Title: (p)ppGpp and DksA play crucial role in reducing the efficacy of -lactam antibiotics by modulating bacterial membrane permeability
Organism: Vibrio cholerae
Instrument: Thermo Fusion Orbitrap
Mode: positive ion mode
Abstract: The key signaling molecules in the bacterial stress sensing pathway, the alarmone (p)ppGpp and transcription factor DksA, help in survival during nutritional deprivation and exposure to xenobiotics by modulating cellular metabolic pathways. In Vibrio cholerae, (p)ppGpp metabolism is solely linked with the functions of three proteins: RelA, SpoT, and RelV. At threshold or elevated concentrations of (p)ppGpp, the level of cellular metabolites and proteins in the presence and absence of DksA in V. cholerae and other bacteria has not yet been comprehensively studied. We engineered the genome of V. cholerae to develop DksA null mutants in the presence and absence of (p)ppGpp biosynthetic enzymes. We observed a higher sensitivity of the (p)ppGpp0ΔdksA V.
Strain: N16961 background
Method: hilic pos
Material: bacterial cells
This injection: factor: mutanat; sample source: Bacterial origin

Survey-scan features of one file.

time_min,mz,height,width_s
7.09,574.7212,2.4e4,7
7.09,210.8727,2.4e4,7
7.09,610.7167,2.3e4,7
7.09,458.7897,2.2e4,9
7.09,360.8125,2.1e4,11
7.09,636.7406,2.0e4,7
7.09,408.8060,2.0e4,7
7.09,710.6541,1.8e4,7
7.09,334.8153,1.8e4,7
7.09,648.6540,1.8e4,7
7.09,810.6099,1.8e4,7
7.09,450.7388,1.5e4,9
7.09,404.7513,1.5e4,9
7.09,414.2154,1.5e4,14
7.09,650.6517,1.5e4,7
7.09,392.9065,1.2e4,7
7.09,456.8305,1.0e4,7
7.09,548.6974,9.9e3,7
7.09,457.2715,8.3e3,16
7.12,271.1307,6.2e4,12
7.12,234.8400,4.5e4,11
7.12,194.9047,3.5e4,7
7.12,378.7860,3.2e4,11
7.12,454.8325,2.4e4,11
7.12,79.9899,2.3e4,11
7.12,416.8954,2.2e4,7
7.12,536.7656,1.7e4,7
7.12,676.6755,1.6e4,7
7.12,400.8817,1.3e4,7
7.12,136.9219,1.1e4,7
7.12,750.6080,9.4e3,7
7.12,748.6096,9.3e3,7
7.12,273.1100,8.6e3,11
7.15,302.9047,4.6e4,11
7.15,356.8555,4.3e4,11
7.15,329.1726,1.6e4,12
7.15,317.1151,1.4e4,12
7.15,456.8117,1.3e4,9
7.15,358.8535,1.2e4,7
7.15,660.6827,1.1e4,11
7.15,301.1966,1.0e4,16
7.15,412.8221,7.5e3,9
7.18,204.9276,4.9e4,5
7.18,169.0375,1.9e4,14
7.21,72.0809,2.5e4,37
7.24,164.9301,6.5e4,19
7.24,202.9435,6.5e4,18
7.24,504.8881,5.8e4,7
7.24,564.9095,4.9e4,16
7.24,142.9481,4.7e4,25
7.27,810.9185,6.9e4,12
7.27,656.9136,6.8e4,12
7.27,215.1254,5.9e4,26
7.27,602.9227,5.8e4,16
7.27,542.9277,5.4e4,16
7.27,624.9307,5.4e4,16
7.27,432.9217,5.2e4,16
7.27,637.9254,4.2e4,12
7.27,788.9369,4.1e4,12
7.27,548.9145,3.3e4,12
7.27,608.9358,2.7e4,12
7.27,328.9361,2.6e4,9
7.30,625.9449,6.9e4,11
7.30,727.4382,6.3e4,11
7.30,794.9232,6.0e4,12
7.30,768.4394,5.8e4,11
7.30,502.9401,5.3e4,12
7.30,584.9433,5.3e4,12
7.30,902.9228,5.2e4,9
7.30,510.9378,5.1e4,9
7.30,686.4363,4.9e4,11
7.30,543.9415,4.8e4,11
7.30,645.4345,4.6e4,12
7.30,604.4333,4.5e4,12
7.30,246.9331,4.3e4,16
7.30,693.9210,4.2e4,12
7.30,712.9204,4.2e4,12
7.30,492.9424,3.9e4,14
7.30,873.9016,3.9e4,11
7.30,502.9713,3.9e4,12
7.30,791.8985,3.6e4,12
7.30,630.9175,3.5e4,12
7.30,914.9035,3.3e4,11
7.30,892.9220,3.2e4,12
7.30,870.9402,3.2e4,12
7.30,563.4320,3.0e4,12
7.30,952.9441,2.6e4,12
7.33,879.4634,7.4e4,7
7.33,931.9441,7.2e4,9
7.33,520.4822,6.7e4,7
7.33,567.9488,5.7e4,9
7.33,684.4879,5.7e4,7
7.33,187.0265,5.5e4,12
7.33,920.4654,5.5e4,7
7.33,186.3177,5.4e4,9
7.33,868.9606,5.2e4,12
7.33,187.6770,5.1e4,9
7.33,404.9732,5.1e4,11
7.33,568.9795,5.0e4,9
7.33,871.9542,5.0e4,9
7.33,268.9569,5.0e4,11
7.33,598.9903,4.8e4,12
7.33,467.1021,4.7e4,18
7.33,784.9370,4.6e4,9
7.33,912.9553,4.5e4,9
7.33,850.4425,4.5e4,9
7.33,328.9543,4.5e4,14
7.33,486.9766,4.3e4,11
7.33,743.9354,4.2e4,9
7.33,352.7563,3.9e4,9
7.33,349.2600,3.9e4,9
7.33,322.9702,3.8e4,9
7.33,655.4671,3.5e4,7
7.33,186.9718,3.3e4,12
7.33,876.9263,3.3e4,11
7.36,888.9946,7.0e4,7
7.36,643.4867,6.9e4,7
7.36,949.4855,6.7e4,7
7.36,989.9857,6.6e4,7
7.36,696.4682,5.2e4,9
7.36,775.9248,4.8e4,12
7.36,719.9737,4.6e4,7
7.36,492.9602,4.3e4,7
7.36,737.4713,4.3e4,7
7.36,270.9775,4.2e4,16
7.36,778.4718,4.2e4,7
7.36,953.9575,3.9e4,7
7.36,574.9633,3.5e4,11
7.36,555.0002,3.2e4,9
7.36,434.9841,2.9e4,12
7.36,883.9343,2.9e4,9
7.36,185.1149,2.4e4,16
7.39,780.9841,7.2e4,7
7.39,722.9421,7.0e4,12
7.39,882.9552,6.8e4,11
7.39,742.9674,6.7e4,12
7.39,809.4410,6.6e4,9
7.39,766.4913,6.0e4,7
7.39,640.9397,5.7e4,12
7.39,576.4786,5.4e4,7
7.39,661.9324,5.0e4,9
7.39,821.9861,5.0e4,7
7.39,187.0276,5.0e4,5
7.39,410.9570,4.8e4,12
7.39,734.9226,4.6e4,14
7.39,848.4950,4.6e4,7
7.39,105.0060,4.1e4,5
7.39,469.4480,3.0e4,11
7.42,434.9630,7.3e4,16
7.42,268.9430,7.3e4,12
7.42,681.9405,7.3e4,12
7.42,599.9380,6.6e4,12
7.42,382.9494,5.5e4,7
7.42,186.9633,5.4e4,16
7.42,516.9666,5.1e4,14
7.42,104.9792,4.6e4,16
7.42,399.9275,3.0e4,16
7.44,348.9262,5.9e4,5
7.44,203.9728,3.7e4,7
7.47,226.9046,6.3e4,5
7.47,290.8843,5.9e4,7
7.47,332.8948,5.5e4,5
7.47,340.8821,5.4e4,5
7.47,146.9256,4.1e4,9
7.47,294.8736,2.7e4,5
7.47,186.9120,2.5e4,7
7.47,258.9358,2.4e4,7
7.47,398.8408,2.2e4,5
7.47,180.9785,1.9e4,14
7.50,308.8504,4.5e4,7
7.50,284.8892,2.2e4,11
7.50,310.8476,2.1e4,7
7.50,348.8429,2.0e4,5
7.50,218.9174,2.0e4,12
7.50,284.8633,1.7e4,5
7.50,244.8757,1.6e4,7
7.50,372.8301,1.4e4,9
7.50,348.8687,1.3e4,11
7.50,454.8331,1.3e4,9
7.50,324.8817,1.1e4,7
7.50,286.8685,8.4e3,9
7.50,370.8507,8.1e3,9
7.50,286.8865,7.5e3,11
7.50,80.9539,7.0e3,20
7.53,266.8657,5.0e4,14
7.53,242.8786,3.9e4,11
7.53,300.8372,1.9e4,11
7.53,202.8860,1.9e4,14
7.53,306.8582,1.8e4,11
7.53,260.8447,1.7e4,14
7.53,350.8480,1.6e4,9
7.53,138.9384,1.6e4,28
7.53,111.0554,1.5e4,76
7.53,148.0605,1.2e4,76
7.53,366.8088,1.1e4,9
7.53,302.8344,1.0e4,11
7.53,434.8304,9.6e3,11
7.53,262.8418,8.9e3,12
7.53,408.8065,8.5e3,11
7.53,490.8099,7.3e3,9
7.53,386.8247,7.1e3,11
7.53,320.8005,6.8e3,12
7.53,283.0190,6.8e3,23
7.53,220.9144,6.4e3,21
7.53,406.8275,6.1e3,11
7.56,200.8939,3.6e4,23
7.56,324.8244,3.3e4,12
7.56,180.9040,3.0e4,32
7.56,258.8526,2.9e4,21
7.56,316.8112,1.6e4,18
7.56,318.8084,1.4e4,14
7.56,382.7829,1.3e4,9
7.56,326.8217,1.3e4,16
7.56,271.1307,1.3e4,160
7.56,260.8498,1.0e4,16
7.56,366.8219,8.9e3,18
7.56,302.8424,8.4e3,18
7.56,470.8070,7.6e3,9
7.56,195.1215,7.2e3,30
7.56,570.7636,7.1e3,12
7.56,306.2639,6.4e3,60
7.56,274.2459,6.3e3,247
7.56,202.8920,6.3e3,16
7.56,506.7839,5.6e3,11
7.56,554.7894,5.5e3,7
7.56,548.7815,5.3e3,21
7.59,162.8995,3.1e4,50
7.59,282.8397,2.4e4,39
7.59,300.8631,1.3e4,20
7.59,274.2741,1.1e4,112
7.59,398.7568,1.0e4,16
7.59,334.7772,9.5e3,20
7.59,336.7744,9.2e3,16
7.59,340.8557,7.9e3,11
7.59,261.0370,7.8e3,48
7.59,380.7908,6.3e3,23
7.59,213.2074,6.2e3,96
7.59,236.8836,6.2e3,16
7.59,356.8296,6.1e3,28
7.62,203.2230,4.8e4,197
7.62,340.7983,2.4e4,25
7.62,358.9801,1.5e4,126
7.62,473.2648,1.2e4,73
7.62,322.8321,1.0e4,20
7.62,342.7958,9.6e3,18
7.62,169.0374,9.0e3,35
7.62,486.7809,7.4e3,9
7.62,298.8710,7.1e3,32
7.62,364.8428,7.0e3,21
7.62,586.7375,6.7e3,12
7.62,284.8378,6.2e3,28
7.62,424.7807,5.4e3,14
7.62,376.7930,5.4e3,18
7.65,215.2231,2.5e4,207
7.65,131.1180,1.7e4,16
7.65,218.8600,1.6e4,43
7.65,127.1231,1.4e4,39
7.65,234.8913,1.1e4,27
7.65,278.8158,1.0e4,23
7.65,98.9190,9.6e3,30
7.65,238.8626,7.9e3,21
7.65,268.8055,7.2e3,30
7.65,562.7108,5.5e3,18
7.65,320.9749,5.4e3,35
7.65,302.8605,5.3e3,12
7.68,352.7484,1.2e4,39
7.68,316.8371,1.1e4,41
7.68,276.8239,1.0e4,44
7.68,334.7824,9.9e3,34
7.68,414.7308,8.2e3,34
7.68,312.7952,7.2e3,39
7.68,247.1653,7.2e3,21
7.68,221.1384,6.9e3,69
7.68,360.9779,6.7e3,80
7.68,440.7546,5.6e3,16
7.68,512.7079,5.5e3,21
7.68,410.7068,5.4e3,9
7.68,376.7749,5.0e3,16
7.71,136.0618,3.8e4,750
7.71,415.2116,2.8e4,152
7.71,96.9219,2.7e4,55
7.71,274.8265,2.2e4,46
7.71,254.8365,9.2e3,48
7.71,376.2596,9.2e3,145
7.71,399.1446,7.5e3,12
7.71,212.8440,6.9e3,46
7.71,502.7549,6.6e3,21
7.71,416.7283,6.2e3,39
7.71,174.1601,5.8e3,53
7.71,460.7573,5.4e3,20
7.74,196.8779,3.3e4,101
7.74,234.8339,1.7e4,227
7.74,332.7852,1.3e4,28
7.74,350.7511,1.0e4,35
7.74,210.8469,8.8e3,39
7.74,538.7318,7.7e3,35
7.74,390.7695,7.6e3,53
7.74,270.8027,6.6e3,18
7.74,476.7312,6.1e3,27
7.74,378.7722,6.1e3,16
7.74,243.0265,5.7e3,85
7.77,292.7926,1.9e4,50
7.77,276.8187,1.5e4,28
7.77,286.7767,9.8e3,60
7.77,576.6879,7.5e3,37
7.77,564.7555,5.9e3,25
7.77,354.7458,5.7e3,27
7.77,560.7139,5.6e3,21
7.77,372.3190,5.5e3,23
7.80,393.2861,5.1e4,355
7.80,356.7722,1.2e4,58
7.80,284.7795,9.6e3,71
7.80,289.2374,8.4e3,43
7.80,318.8164,6.9e3,51
7.80,382.7959,5.7e3,21
7.80,430.7047,5.6e3,14
7.80,318.8347,5.5e3,18
7.80,108.0557,5.2e3,97
7.83,156.0768,1.7e4,108
7.83,158.9220,1.6e4,64
7.83,141.1387,1.5e4,12
7.83,350.7565,9.4e3,57
7.83,358.7697,6.9e3,55
7.83,400.9412,6.2e3,39
7.83,596.7035,5.5e3,18
7.83,450.7076,5.0e3,21
7.86,290.8004,1.7e4,259
7.86,297.0583,1.0e4,90
7.86,236.8315,6.8e3,67
7.86,487.2189,6.6e3,83
7.86,272.8080,6.3e3,50
7.86,466.6815,5.9e3,39
7.86,432.7023,5.6e3,62
7.86,452.7047,5.6e3,21
7.86,530.6793,5.5e3,39
7.86,315.2121,5.5e3,147
7.86,552.6610,5.2e3,37
7.89,74.0602,2.1e4,726
7.89,298.8136,1.8e4,204
7.89,294.7899,1.4e4,55
7.89,366.7250,1.3e4,53
7.89,112.0507,1.2e4,151
7.89,328.7692,7.5e3,76
7.89,330.7665,6.4e3,48
7.89,494.7026,6.3e3,51
7.89,426.6811,6.0e3,30
7.89,602.7116,5.7e3,21
7.89,344.8400,5.2e3,18
7.92,216.8679,1.8e4,191
7.92,392.7670,6.4e3,76
7.92,370.7199,6.0e3,83
7.92,278.0637,5.4e3,71
7.95,210.1700,2.4e4,71
7.95,368.7224,1.4e4,57
7.95,288.7739,6.0e3,27
7.95,518.7290,5.8e3,27
7.95,125.1074,5.2e3,37
7.98,416.2150,8.0e3,96
7.98,394.7464,7.0e3,27
7.98,300.8117,6.8e3,101
7.98,116.0529,6.6e3,207
7.98,392.7490,5.9e3,53
7.98,200.1281,5.8e3,207
7.98,580.7295,5.4e3,53
7.98,440.6575,5.3e3,28
7.98,238.1650,5.0e3,18
8.01,348.7591,1.2e4,50
8.01,175.1329,1.0e4,80
8.01,276.2533,8.9e3,223
8.01,492.7052,6.3e3,83
8.01,418.7727,5.4e3,55
8.04,113.1074,2.7e4,225
8.04,138.0663,9.8e3,74
8.04,198.8760,5.8e3,53
8.04,568.6352,5.2e3,69
8.06,171.1492,5.1e4,495
8.06,308.7665,1.9e4,360
8.06,218.8660,5.2e3,43
8.09,304.7427,9.8e3,122
8.09,516.5878,5.9e3,25
8.09,668.5919,5.6e3,28
8.09,355.0115,5.1e3,179
8.12,292.7980,1.0e4,255
8.12,570.6797,6.6e3,156
8.12,554.7056,5.8e3,73
8.12,227.2231,5.5e3,57
8.12,235.1904,5.3e3,69
8.12,592.6616,5.0e3,30
8.15,250.8653,1.0e4,289
8.15,344.7431,9.0e3,129
8.15,468.6789,5.9e3,48
8.18,432.2382,3.9e4,246
8.18,133.1336,1.1e4,30
8.18,336.7879,5.8e3,30
8.21,152.8883,9.5e3,113
8.21,302.7456,6.3e3,99
8.24,306.7872,6.9e3,85
8.24,378.6752,6.8e3,103
8.27,433.2416,9.9e3,115
8.27,332.8110,9.2e3,119
